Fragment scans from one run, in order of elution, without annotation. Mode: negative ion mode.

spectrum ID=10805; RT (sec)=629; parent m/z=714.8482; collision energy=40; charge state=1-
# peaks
458.2700; 4%
301.0083; 7%
300.9652; 4%
255.2330; 100%
152.9950; 35%
78.9579; 28%

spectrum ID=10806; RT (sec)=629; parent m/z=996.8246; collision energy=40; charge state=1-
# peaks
793.5904; 23%
728.4788; 19%
710.7929; 35%
301.0052; 100%
231.2683; 24%

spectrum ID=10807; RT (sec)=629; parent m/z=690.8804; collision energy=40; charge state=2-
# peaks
504.1712; 35%
463.5875; 33%
400.1097; 32%
340.6062; 31%
300.9984; 100%
300.9301; 33%
300.8850; 38%
221.8036; 31%
221.6746; 55%
221.6530; 81%
155.6530; 31%
128.3538; 29%
122.2841; 31%

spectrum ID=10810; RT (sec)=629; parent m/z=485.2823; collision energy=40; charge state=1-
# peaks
485.2824; 100%
469.2579; 5%
436.4868; 5%
300.9899; 20%
214.7697; 22%
213.9352; 5%
213.8768; 10%
213.8295; 5%
161.8792; 4%
89.8659; 4%
62.9635; 4%

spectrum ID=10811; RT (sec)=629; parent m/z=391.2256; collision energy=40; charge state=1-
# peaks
391.2261; 24%
323.2192; 3%
255.2330; 100%
215.9705; 3%
152.9950; 16%
123.0441; 3%

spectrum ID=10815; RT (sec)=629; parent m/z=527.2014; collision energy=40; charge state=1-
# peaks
459.2122; 19%
391.2247; 22%
323.2206; 63%
300.9832; 9%
255.2329; 80%
255.2052; 4%
248.9624; 5%
180.9732; 11%
152.9963; 5%
112.9846; 100%

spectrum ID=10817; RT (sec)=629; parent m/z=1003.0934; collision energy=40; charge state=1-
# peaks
743.4020; 9%
300.9760; 28%
214.3862; 100%
214.3603; 42%
132.8235; 11%
104.3532; 9%
78.2444; 9%

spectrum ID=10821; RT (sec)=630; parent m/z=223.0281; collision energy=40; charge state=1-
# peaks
223.0280; 100%
206.9966; 3%
202.9958; 1%
182.9890; 1%
149.0086; 7%
116.9958; 1%
93.0003; 2%
74.9896; 8%

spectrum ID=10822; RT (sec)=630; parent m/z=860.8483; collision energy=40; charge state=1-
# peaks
300.9832; 44%
213.4004; 100%
213.3741; 57%
213.0453; 8%
114.4853; 7%
94.2917; 7%
84.4713; 8%
73.2449; 7%
67.1739; 8%
62.4582; 17%

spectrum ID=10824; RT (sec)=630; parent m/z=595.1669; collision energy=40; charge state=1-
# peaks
459.2110; 27%
391.2226; 18%
323.2196; 31%
301.0170; 6%
300.9747; 12%
255.2333; 72%
248.9647; 11%
205.7577; 3%
180.9747; 10%
152.9964; 4%
112.9846; 100%
78.9587; 5%

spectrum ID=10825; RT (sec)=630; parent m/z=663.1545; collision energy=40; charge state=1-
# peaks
300.9845; 100%
255.2344; 26%
232.6080; 15%
112.9846; 69%
62.4971; 32%

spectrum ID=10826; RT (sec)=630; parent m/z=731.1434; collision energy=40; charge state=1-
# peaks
709.8638; 23%
399.3250; 24%
301.0014; 100%
255.2373; 70%
178.8385; 21%
153.9522; 20%
112.9849; 40%
76.0735; 20%
66.0192; 18%

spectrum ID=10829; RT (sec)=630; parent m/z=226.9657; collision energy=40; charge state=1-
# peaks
217.9250; 4%
217.8927; 6%
206.9898; 10%
187.0026; 5%
178.9941; 7%
162.9989; 7%
158.9779; 100%
142.9934; 11%
130.9827; 75%
114.9876; 14%
102.9876; 14%
92.9954; 4%
86.9933; 7%
86.9878; 4%

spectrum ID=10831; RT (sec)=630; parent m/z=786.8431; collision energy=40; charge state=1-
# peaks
710.0183; 25%
391.3489; 15%
345.1151; 16%
300.9982; 100%
274.9323; 14%
241.1596; 14%
236.1132; 15%

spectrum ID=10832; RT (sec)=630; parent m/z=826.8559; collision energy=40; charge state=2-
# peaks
1649.4114; 4%
960.2724; 4%
766.5386; 80%
311.0262; 4%
300.9965; 13%
281.2474; 5%
279.2329; 100%
277.2178; 4%
214.7719; 44%
205.4712; 4%
168.0425; 4%
116.5895; 3%
114.4826; 3%

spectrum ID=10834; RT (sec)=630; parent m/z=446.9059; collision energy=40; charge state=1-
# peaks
310.9369; 6%
301.0084; 10%
300.9675; 4%
242.9430; 45%
174.9551; 100%
146.9600; 41%

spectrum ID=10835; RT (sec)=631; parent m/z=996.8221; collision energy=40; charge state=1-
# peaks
777.4420; 10%
765.2498; 10%
513.4390; 11%
301.0119; 17%
300.9713; 15%
214.7574; 100%
189.1078; 8%
87.0893; 7%
76.0025; 9%

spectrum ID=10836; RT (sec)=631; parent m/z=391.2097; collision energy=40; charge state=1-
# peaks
255.2330; 100%
152.9950; 18%
123.0441; 5%

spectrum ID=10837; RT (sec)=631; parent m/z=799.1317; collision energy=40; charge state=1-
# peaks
711.0295; 56%
639.4169; 18%
301.0133; 88%
300.9698; 100%
112.9859; 26%
91.9331; 17%

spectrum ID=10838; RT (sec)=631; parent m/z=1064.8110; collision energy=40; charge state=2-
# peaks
308.3574; 11%
301.0060; 23%
300.9695; 21%
233.1048; 9%
215.8702; 100%

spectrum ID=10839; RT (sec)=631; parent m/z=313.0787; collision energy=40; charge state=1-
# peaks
300.9829; 21%
293.0068; 4%
272.9981; 3%
267.2729; 7%
264.9867; 3%
252.9925; 4%
244.9847; 3%
176.9613; 4%
174.9579; 4%
93.0012; 10%
91.0209; 100%
74.9897; 28%

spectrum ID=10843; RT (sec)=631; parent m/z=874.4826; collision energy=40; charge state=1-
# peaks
436.7410; 66%
410.2764; 67%
397.2495; 73%
346.8205; 67%
300.9972; 90%
279.2332; 100%
92.8743; 58%

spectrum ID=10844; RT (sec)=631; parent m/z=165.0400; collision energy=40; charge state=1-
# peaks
165.0402; 31%
149.0087; 100%
91.0209; 4%
74.9896; 7%

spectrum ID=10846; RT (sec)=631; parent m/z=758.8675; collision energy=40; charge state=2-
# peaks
1022.4767; 15%
819.0571; 11%
726.3922; 21%
644.7091; 11%
347.7254; 11%
300.9867; 19%
253.6537; 10%
241.0122; 14%
216.8574; 100%
202.4026; 12%
194.8259; 10%
149.3643; 12%
121.5574; 11%
109.8482; 12%

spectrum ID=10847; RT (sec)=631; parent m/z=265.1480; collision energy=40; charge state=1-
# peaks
265.1481; 100%
244.9872; 6%
216.9893; 8%
213.8315; 28%
213.8110; 2%
204.9928; 2%
178.9929; 3%
112.9859; 8%
96.9590; 74%

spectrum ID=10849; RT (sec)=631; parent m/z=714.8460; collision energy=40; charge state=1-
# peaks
300.9907; 10%
255.2331; 100%
152.9950; 36%
78.9579; 28%

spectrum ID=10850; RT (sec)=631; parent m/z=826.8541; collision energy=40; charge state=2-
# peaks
1417.6334; 4%
1034.7454; 4%
766.5400; 87%
711.6046; 4%
710.7786; 8%
488.5879; 4%
367.3564; 4%
306.3556; 4%
301.0166; 9%
300.9752; 25%
281.2455; 6%
279.2330; 100%
277.2173; 6%
113.9103; 4%

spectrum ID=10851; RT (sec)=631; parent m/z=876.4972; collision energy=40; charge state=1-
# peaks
568.5491; 47%
301.0134; 100%
300.9480; 92%
300.9028; 55%
262.2197; 48%
245.8221; 54%
240.2476; 51%
163.0800; 47%
85.8750; 45%
80.0612; 45%

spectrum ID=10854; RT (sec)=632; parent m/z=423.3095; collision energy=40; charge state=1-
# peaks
355.3219; 100%
309.3221; 5%
301.0169; 5%
300.9773; 8%
255.2367; 3%
218.0945; 55%
217.0878; 4%
203.0710; 20%
202.0646; 5%
188.0490; 3%
165.0564; 6%
152.9953; 29%
133.0710; 3%
78.9578; 17%

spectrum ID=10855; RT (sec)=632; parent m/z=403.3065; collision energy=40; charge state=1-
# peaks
342.9914; 33%
301.0150; 70%
300.9741; 100%
198.9332; 52%
130.9442; 67%
119.9643; 35%
115.9204; 73%

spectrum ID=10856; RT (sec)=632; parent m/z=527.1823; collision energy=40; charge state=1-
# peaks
459.2134; 41%
421.3211; 5%
391.2251; 31%
384.4508; 5%
323.2195; 37%
301.0010; 30%
255.2331; 100%
180.9734; 8%
152.9955; 9%
112.9846; 74%
78.0756; 5%

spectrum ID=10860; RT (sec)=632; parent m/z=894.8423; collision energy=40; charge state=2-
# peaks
300.9810; 47%
275.3569; 11%
214.1045; 64%
214.0780; 100%
183.8177; 12%

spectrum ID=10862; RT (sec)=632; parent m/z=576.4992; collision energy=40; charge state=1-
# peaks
576.5017; 100%
301.0154; 9%
300.9759; 15%
279.2364; 22%
267.2337; 12%
265.2190; 9%
133.0291; 11%
110.9750; 7%
93.9269; 7%
57.0250; 6%

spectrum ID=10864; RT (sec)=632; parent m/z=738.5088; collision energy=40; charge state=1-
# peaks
738.5078; 19%
301.0044; 6%
279.2331; 100%
279.2014; 4%
152.9951; 10%
78.9578; 9%

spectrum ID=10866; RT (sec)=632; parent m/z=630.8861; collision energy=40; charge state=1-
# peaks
447.7869; 23%
430.4634; 31%
301.0119; 100%
300.9685; 79%
241.8590; 25%
227.1655; 25%
189.1096; 29%
171.2031; 24%
84.8778; 21%

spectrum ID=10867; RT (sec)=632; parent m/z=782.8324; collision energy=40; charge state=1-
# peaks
714.5189; 32%
711.7828; 29%
472.3704; 11%
375.8386; 11%
365.8898; 12%
308.0710; 11%
300.9850; 100%
279.3451; 10%
255.2336; 81%
188.1210; 10%
152.9965; 26%
145.0299; 10%
78.9587; 35%
78.9541; 10%

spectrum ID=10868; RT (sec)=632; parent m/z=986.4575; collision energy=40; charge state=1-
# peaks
711.4829; 36%
621.4036; 14%
591.2203; 13%
334.3285; 14%
300.9859; 100%
255.2358; 10%
250.7401; 11%
93.9464; 10%

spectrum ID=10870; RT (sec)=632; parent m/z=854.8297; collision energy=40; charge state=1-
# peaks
300.9875; 39%
213.3557; 100%
213.3298; 36%
161.5858; 7%
159.1107; 7%
151.4340; 6%
147.3595; 6%
146.1279; 6%
103.5332; 7%
62.4632; 9%

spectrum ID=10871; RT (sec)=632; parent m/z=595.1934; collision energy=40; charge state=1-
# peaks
459.2162; 41%
391.2298; 27%
323.2261; 27%
300.9837; 67%
298.8741; 8%
255.2326; 84%
240.8140; 8%
180.9748; 14%
152.9963; 10%
112.9846; 100%
78.9582; 18%

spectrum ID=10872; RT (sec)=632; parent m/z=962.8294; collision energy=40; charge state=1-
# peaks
811.9294; 16%
711.2401; 37%
711.0961; 35%
525.2345; 17%
507.1519; 16%
480.2981; 17%
301.0086; 100%
300.9651; 58%
230.2876; 16%
103.0873; 15%
66.9666; 14%
66.8814; 15%

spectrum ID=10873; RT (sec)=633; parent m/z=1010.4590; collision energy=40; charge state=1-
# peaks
787.4581; 23%
744.7500; 24%
711.0736; 23%
301.0396; 40%
300.9776; 100%
271.8811; 29%

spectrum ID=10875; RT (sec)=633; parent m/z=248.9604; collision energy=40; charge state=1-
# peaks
214.0827; 5%
180.9722; 3%
112.9845; 100%

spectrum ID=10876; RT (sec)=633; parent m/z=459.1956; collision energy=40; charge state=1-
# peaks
391.2258; 54%
323.2204; 8%
301.0080; 4%
255.2331; 100%
214.2198; 18%
152.9951; 18%
112.9844; 8%

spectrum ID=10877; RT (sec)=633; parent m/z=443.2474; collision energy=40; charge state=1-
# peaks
443.2477; 22%
427.2163; 49%
359.1538; 100%
306.9213; 3%
300.9794; 5%
238.9316; 19%
170.9438; 7%
159.0854; 4%
112.9847; 9%
102.9557; 38%

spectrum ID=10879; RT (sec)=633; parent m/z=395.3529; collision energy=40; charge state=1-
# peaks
395.3534; 100%
375.0038; 2%
370.0920; 2%
367.2389; 2%
349.3485; 34%
339.2466; 2%
334.9949; 2%
301.0075; 7%
300.9663; 3%
190.9284; 8%
146.9379; 8%
133.9847; 2%
102.9490; 5%
50.9392; 2%

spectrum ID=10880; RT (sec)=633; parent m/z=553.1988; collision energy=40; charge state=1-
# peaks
515.9590; 4%
417.2302; 8%
401.2732; 4%
399.7927; 4%
349.2362; 53%
300.9913; 21%
281.2489; 44%
248.9636; 7%
236.9114; 4%
180.9745; 15%
135.8664; 4%
112.9845; 100%
102.9563; 6%

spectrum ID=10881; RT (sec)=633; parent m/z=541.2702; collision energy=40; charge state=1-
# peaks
473.2827; 100%
457.2604; 5%
301.0140; 6%
300.9703; 7%
205.1598; 11%

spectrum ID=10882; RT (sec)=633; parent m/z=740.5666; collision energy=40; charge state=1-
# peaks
712.0246; 7%
300.9853; 22%
281.2486; 88%
280.2368; 18%
279.2330; 100%
196.0385; 5%
152.9965; 5%
140.0119; 5%
89.0238; 4%
78.9579; 15%
71.0129; 3%
59.0130; 6%

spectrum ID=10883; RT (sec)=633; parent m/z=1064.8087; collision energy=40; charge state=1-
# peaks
711.2781; 15%
711.1539; 16%
683.8466; 12%
506.8648; 11%
371.9114; 10%
353.0493; 10%
300.9926; 100%
257.8564; 10%
163.1503; 11%

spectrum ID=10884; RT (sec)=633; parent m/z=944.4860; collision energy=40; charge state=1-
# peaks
711.2073; 57%
696.4633; 50%
448.5185; 41%
444.9776; 46%
301.0123; 100%
300.9601; 91%
156.8719; 50%
147.9165; 49%
68.8880; 46%

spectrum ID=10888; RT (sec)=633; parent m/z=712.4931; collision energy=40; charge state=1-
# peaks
712.4953; 52%
456.2562; 4%
300.9983; 14%
279.2369; 9%
277.2197; 6%
255.2331; 100%
253.2184; 5%
152.9949; 35%
96.9692; 4%
78.9579; 35%

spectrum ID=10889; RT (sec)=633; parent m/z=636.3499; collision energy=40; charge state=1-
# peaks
618.8499; 21%
374.7936; 18%
323.2558; 22%
300.9855; 31%
219.8516; 100%
194.0484; 19%
132.0880; 22%
112.9852; 35%
53.0158; 16%

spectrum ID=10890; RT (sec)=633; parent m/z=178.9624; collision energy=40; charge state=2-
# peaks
214.4599; 12%
150.9530; 15%
110.9746; 100%

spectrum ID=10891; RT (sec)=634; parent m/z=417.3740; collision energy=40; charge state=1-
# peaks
417.3754; 70%
349.2361; 100%
349.1869; 4%
301.0058; 11%
300.9627; 5%
281.2838; 4%
281.2487; 91%
268.9456; 3%
112.9844; 59%
102.9560; 5%

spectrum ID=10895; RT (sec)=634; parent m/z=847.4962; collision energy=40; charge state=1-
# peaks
529.8068; 25%
430.1982; 24%
300.9961; 100%
191.2032; 22%
88.0264; 20%
80.8961; 24%

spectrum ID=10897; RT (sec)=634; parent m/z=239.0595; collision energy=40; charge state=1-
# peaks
223.0278; 100%
223.0047; 4%
102.9556; 25%
91.0208; 7%
74.9895; 4%

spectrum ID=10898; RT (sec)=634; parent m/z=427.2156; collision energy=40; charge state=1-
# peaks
427.2166; 100%
301.0084; 4%
300.9716; 4%
290.9535; 9%
222.9607; 29%
154.9747; 10%
120.1200; 2%
114.0364; 2%
112.9845; 36%
86.9860; 8%
80.9043; 2%
68.9387; 2%

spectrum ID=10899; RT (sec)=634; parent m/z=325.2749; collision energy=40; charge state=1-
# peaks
325.2748; 100%
304.9890; 1%
300.9836; 7%
284.9963; 1%
281.2850; 14%
279.2698; 5%
264.9930; 1%
184.0213; 1%
183.0136; 3%
71.0490; 6%
69.0335; 1%
61.0241; 1%

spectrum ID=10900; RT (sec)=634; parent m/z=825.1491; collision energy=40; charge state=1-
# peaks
710.3512; 24%
304.8612; 12%
300.9925; 100%
279.2328; 64%
277.2214; 42%
112.9851; 19%

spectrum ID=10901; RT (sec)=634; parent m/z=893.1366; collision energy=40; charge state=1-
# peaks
301.0085; 29%
300.9747; 29%
214.8819; 100%
214.8551; 81%
151.8361; 16%
112.9853; 18%
70.0984; 13%

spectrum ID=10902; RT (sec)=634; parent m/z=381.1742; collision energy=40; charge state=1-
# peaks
381.1794; 100%
360.9928; 4%
335.3333; 4%
312.9096; 5%
301.0130; 11%
300.9698; 13%
176.9609; 6%
149.0969; 6%
116.9274; 71%
115.9197; 23%
100.9331; 4%
99.9247; 45%
96.9594; 7%
84.9382; 4%

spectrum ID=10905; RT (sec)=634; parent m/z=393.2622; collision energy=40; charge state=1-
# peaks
393.2661; 84%
368.8037; 6%
325.2748; 100%
312.9926; 8%
300.9831; 54%
281.2891; 23%
257.2437; 26%
256.2393; 8%
255.2362; 12%
168.9361; 6%
152.9960; 8%
89.0232; 34%
58.9961; 8%

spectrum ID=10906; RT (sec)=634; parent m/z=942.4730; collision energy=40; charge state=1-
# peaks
553.7330; 38%
301.0157; 100%
300.9647; 60%
266.0587; 38%
91.0468; 38%

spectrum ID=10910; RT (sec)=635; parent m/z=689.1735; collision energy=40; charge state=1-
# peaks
582.6370; 13%
417.2304; 14%
349.2411; 39%
301.0168; 25%
300.9751; 67%
281.2524; 47%
248.9633; 38%
180.9742; 19%
142.8859; 12%
112.9844; 100%

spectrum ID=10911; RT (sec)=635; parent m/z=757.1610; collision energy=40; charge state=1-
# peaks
577.5929; 32%
331.0669; 32%
326.9362; 36%
300.9914; 100%
281.2510; 35%
248.9629; 45%
205.1572; 34%
119.0350; 35%
112.9857; 95%
111.0874; 34%
89.0239; 58%
59.0131; 95%

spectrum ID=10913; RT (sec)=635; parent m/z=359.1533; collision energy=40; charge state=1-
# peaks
359.1538; 100%
357.1444; 3%
342.9697; 1%
338.9972; 1%
300.9841; 6%
290.9884; 1%
277.0779; 2%
254.9881; 1%
222.9642; 3%
217.0744; 2%
190.7805; 1%
154.9748; 1%
112.9858; 4%
86.9855; 1%

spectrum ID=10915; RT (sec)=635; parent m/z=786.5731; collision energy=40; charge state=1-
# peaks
711.6783; 43%
657.9332; 27%
576.3417; 29%
563.2422; 26%
433.9352; 32%
301.0158; 58%
300.9744; 100%
194.1665; 25%
88.0023; 25%
85.0358; 25%

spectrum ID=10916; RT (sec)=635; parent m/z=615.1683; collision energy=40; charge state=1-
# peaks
419.2768; 22%
411.2119; 50%
301.0063; 100%
300.9657; 42%
294.2674; 23%
270.7787; 21%
146.9619; 28%
82.0458; 22%

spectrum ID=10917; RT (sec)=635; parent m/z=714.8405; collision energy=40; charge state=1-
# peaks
255.2332; 100%
152.9950; 32%
78.9579; 29%

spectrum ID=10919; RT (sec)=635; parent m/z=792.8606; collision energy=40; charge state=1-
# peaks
785.4619; 26%
710.1994; 33%
710.0862; 35%
647.5833; 25%
301.0121; 100%
300.9684; 97%
285.2602; 26%
239.7880; 24%
112.9853; 33%
55.0583; 23%

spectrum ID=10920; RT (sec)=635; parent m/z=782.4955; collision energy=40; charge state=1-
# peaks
714.5183; 20%
544.3958; 7%
300.9968; 32%
255.2339; 31%
220.1928; 7%
213.9133; 10%
213.8886; 100%
191.8920; 6%
152.9962; 18%
78.9584; 19%

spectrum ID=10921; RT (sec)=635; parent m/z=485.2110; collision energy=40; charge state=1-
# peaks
417.2292; 4%
349.2363; 100%
300.9899; 7%
281.2487; 72%
180.9722; 6%
112.9846; 84%

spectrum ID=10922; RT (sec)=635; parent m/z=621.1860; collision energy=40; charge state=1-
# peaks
485.2182; 11%
417.2302; 19%
349.2365; 57%
300.9952; 28%
281.2478; 37%
248.9644; 20%
194.0674; 8%
180.9744; 17%
179.9784; 8%
112.9846; 100%

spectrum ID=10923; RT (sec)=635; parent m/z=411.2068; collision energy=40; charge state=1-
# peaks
411.2069; 100%
383.2156; 3%
381.1972; 14%
379.1865; 3%
363.1893; 2%
361.1748; 4%
301.0060; 6%
300.9640; 2%
281.2488; 5%
172.9773; 2%
160.9762; 12%
146.9603; 5%
118.9652; 8%
90.9707; 2%

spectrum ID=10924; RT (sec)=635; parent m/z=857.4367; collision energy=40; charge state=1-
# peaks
710.6267; 26%
528.1117; 13%
349.2396; 19%
317.0840; 14%
301.0016; 100%
284.0214; 13%
281.2528; 17%
243.8719; 13%
121.0305; 13%
112.9853; 18%

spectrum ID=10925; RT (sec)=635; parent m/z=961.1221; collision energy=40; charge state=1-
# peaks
776.6086; 21%
657.5353; 19%
632.7285; 19%
322.8308; 18%
300.9956; 100%
299.9367; 18%
188.9970; 21%
112.9848; 22%
111.9438; 21%

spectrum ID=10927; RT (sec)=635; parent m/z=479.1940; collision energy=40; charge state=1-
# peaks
411.2072; 100%
388.7862; 6%
381.1988; 8%
300.9924; 47%
281.2505; 6%
253.2559; 6%
174.9550; 36%
160.9777; 13%
146.9604; 32%
142.0958; 5%
118.9664; 14%

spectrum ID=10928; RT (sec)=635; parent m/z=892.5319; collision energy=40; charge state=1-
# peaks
656.9880; 26%
537.4767; 29%
301.0017; 100%
300.9401; 23%
170.9658; 24%
158.9062; 29%
67.9629; 24%

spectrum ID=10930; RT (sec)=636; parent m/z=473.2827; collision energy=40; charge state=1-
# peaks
473.2827; 100%
457.2512; 5%
301.0165; 1%
300.9752; 1%
205.1593; 13%
205.1387; 1%

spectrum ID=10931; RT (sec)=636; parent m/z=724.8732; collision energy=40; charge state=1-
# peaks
300.9896; 100%
281.2971; 18%
212.0655; 20%
112.9848; 37%
80.0494; 18%

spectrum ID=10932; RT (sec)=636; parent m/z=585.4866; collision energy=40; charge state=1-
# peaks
585.4870; 73%
281.2487; 100%

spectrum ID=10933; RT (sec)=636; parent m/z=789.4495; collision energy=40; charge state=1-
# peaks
710.9474; 20%
710.8171; 32%
414.9861; 15%
407.2859; 17%
349.2357; 94%
300.9767; 86%
281.2487; 100%
246.1118; 15%
199.1769; 17%
122.9288; 16%
112.9860; 53%
110.0617; 15%

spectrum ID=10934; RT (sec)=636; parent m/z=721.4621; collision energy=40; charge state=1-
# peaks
710.9913; 21%
585.4976; 25%
349.2362; 100%
301.0135; 31%
300.9703; 37%
281.2484; 96%
144.1274; 9%
112.9857; 18%

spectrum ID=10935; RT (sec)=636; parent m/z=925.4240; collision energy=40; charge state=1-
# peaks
349.2399; 17%
301.0067; 100%
300.9631; 37%
281.2494; 16%
83.8875; 15%

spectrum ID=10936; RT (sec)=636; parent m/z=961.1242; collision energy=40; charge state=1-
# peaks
711.5250; 24%
618.5565; 12%
594.4132; 11%
589.3688; 11%
301.0013; 100%
232.7913; 11%
112.9854; 21%
91.8985; 11%
78.9036; 10%

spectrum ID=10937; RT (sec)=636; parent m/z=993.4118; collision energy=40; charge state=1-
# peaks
961.9713; 54%
902.0599; 53%
592.8249; 48%
328.7566; 57%
301.0047; 100%
300.9690; 60%
281.2526; 93%
257.1909; 49%
242.1863; 48%

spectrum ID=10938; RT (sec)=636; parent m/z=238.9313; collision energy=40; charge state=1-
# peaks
223.0280; 100%
222.9942; 3%
149.0083; 4%
102.9557; 26%
91.0210; 8%
74.9896; 6%

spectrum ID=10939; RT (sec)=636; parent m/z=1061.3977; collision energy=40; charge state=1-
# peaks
764.5315; 30%
491.0845; 21%
487.2158; 24%
461.8253; 24%
301.0977; 24%
301.0393; 37%
300.9789; 100%
300.9126; 21%
281.2526; 74%
279.2368; 46%
147.0665; 19%
129.1599; 21%
121.0624; 19%
112.9857; 28%

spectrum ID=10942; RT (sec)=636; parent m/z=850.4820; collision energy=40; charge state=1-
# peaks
533.6957; 32%
456.8555; 30%
301.0109; 82%
300.9656; 69%
239.7661; 36%
215.2689; 100%
117.9107; 27%

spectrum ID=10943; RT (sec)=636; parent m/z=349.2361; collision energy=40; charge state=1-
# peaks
349.2358; 61%
281.2483; 100%

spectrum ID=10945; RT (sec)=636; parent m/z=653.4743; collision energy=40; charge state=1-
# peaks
619.0935; 4%
585.4883; 39%
419.4312; 4%
349.2358; 76%
318.9171; 4%
300.9961; 29%
281.2485; 100%
243.9598; 5%
97.0091; 4%
68.0441; 4%

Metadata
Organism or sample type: Triticum aestivum
Acquired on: Thermo Q Exactive HF-X Orbitrap
Preparation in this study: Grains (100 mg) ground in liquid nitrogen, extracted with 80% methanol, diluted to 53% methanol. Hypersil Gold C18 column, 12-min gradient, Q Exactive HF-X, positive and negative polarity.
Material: grain
Strain: Zhengmai 7698
Method: negative polarity, C18
Extract: 80% methanol
Sample: sample source: wheat grains
Data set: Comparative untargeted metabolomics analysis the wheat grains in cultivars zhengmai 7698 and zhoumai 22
